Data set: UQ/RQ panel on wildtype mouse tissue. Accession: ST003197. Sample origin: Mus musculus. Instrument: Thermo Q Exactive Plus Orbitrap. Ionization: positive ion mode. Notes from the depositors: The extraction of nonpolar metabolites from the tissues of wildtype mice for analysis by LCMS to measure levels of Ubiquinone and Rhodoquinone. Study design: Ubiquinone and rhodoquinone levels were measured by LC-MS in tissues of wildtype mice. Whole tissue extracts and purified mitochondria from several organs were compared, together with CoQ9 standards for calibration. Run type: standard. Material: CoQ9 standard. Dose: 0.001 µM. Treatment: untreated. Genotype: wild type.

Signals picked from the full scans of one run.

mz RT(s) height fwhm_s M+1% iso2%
769.5 53 7.6e5 1 27 -
627.5 54 2.2e5 4 - -
758.6 54 1.1e5 3 - -
773.5 54 1.8e5 1 - -
836.5 54 9.9e4 12 - -
761.6 54 1.7e5 2 - -
758.6 55 1.1e5 1 - -
887.6 56 9.4e4 29 61 -
758.6 56 1.1e5 1 - -
789.6 56 1.1e5 6 - -
664.5 56 9.2e4 1 33 11
786.6 56 4.6e5 8 - -
627.5 56 2.2e5 3 - -
761.6 56 1.6e5 5 - -
758.6 57 1.1e5 3 - -
628.5 57 1.0e5 21 - -
810.6 57 1.1e5 97 - -
620.4 58 8.3e4 2 40 -
627.5 58 2.1e5 1 - -
762.6 58 7.3e4 3 - -
627.5 59 2.2e5 1 - -
836.5 59 9.0e4 1 - -
789.6 59 1.1e5 2 - -
627.5 59 2.0e5 1 - -
836.5 60 9.6e4 8 - -
627.5 62 2.1e5 4 - -
758.6 62 1.1e5 3 - -
761.6 62 1.5e5 2 43 -
786.6 63 4.2e5 2 - -
758.6 63 1.0e5 1 - -
761.6 64 1.5e5 1 - -
758.6 64 1.0e5 1 - -
904.6 65 9.9e4 5 - -
786.6 65 4.4e5 2 - -
627.5 69 2.1e5 2 - -
663.5 69 1.2e5 2 52 -
761.6 69 1.6e5 3 41 -
758.6 69 1.1e5 3 - -
786.6 71 4.4e5 6 - -
627.5 71 2.1e5 3 - -
758.6 71 1.0e5 1 - -
761.6 72 1.6e5 1 - -
627.5 73 2.0e5 2 48 20
761.6 73 1.5e5 1 43 -
786.6 74 4.4e5 10 - -
761.6 74 1.6e5 1 - -
758.6 74 9.7e4 1 - -
761.6 74 1.6e5 1 - -
758.6 75 9.7e4 1 - -
627.5 75 2.0e5 2 - -
761.6 76 1.6e5 3 40 -
627.5 76 1.9e5 3 - -
761.6 78 1.5e5 1 - -
758.6 78 1.0e5 1 - -
761.6 79 1.5e5 1 - -
904.6 80 1.1e5 26 - -
627.5 80 1.9e5 1 - -
627.5 81 1.9e5 1 - -
758.6 81 9.7e4 1 - -
628.5 82 9.2e4 15 - -
758.6 83 9.9e4 2 - -
761.6 83 1.6e5 2 - -
836.5 83 1.0e5 21 - -
786.6 85 4.4e5 3 - -
761.6 85 1.5e5 2 - -
758.6 85 9.6e4 2 - -
758.6 86 9.3e4 1 - -
627.5 86 2.0e5 5 - -
786.6 86 4.4e5 4 - -
761.6 88 1.5e5 2 - -
627.5 89 1.9e5 1 - -
836.5 89 9.5e4 2 - -
761.6 89 1.5e5 2 - -
758.6 89 1.0e5 1 - -
758.6 90 9.8e4 1 - -
758.6 91 9.9e4 1 - -
836.5 91 8.6e4 1 - -
786.6 92 4.3e5 12 - -
758.6 92 1.0e5 1 - -
761.6 92 1.5e5 2 44 -
627.5 93 1.9e5 2 - -
758.6 94 1.0e5 1 - -
761.6 95 1.5e5 1 - -
836.5 95 9.5e4 3 - -
627.5 95 2.1e5 7 - -
761.6 96 1.5e5 1 45 -
761.6 97 1.5e5 2 40 -
761.6 98 1.5e5 2 42 -
904.6 100 1.0e5 7 - -
758.6 101 9.7e4 3 - -
761.6 102 1.5e5 3 42 -
836.5 102 1.0e5 9 - -
628.5 102 1.0e5 7 - -
812.6 102 9.0e4 2 - -
627.5 103 2.1e5 3 - -
786.6 103 4.1e5 3 - -
627.5 103 2.0e5 1 - -
812.6 104 8.3e4 3 - -
836.5 105 1.0e5 9 - -
761.6 105 1.4e5 3 40 -
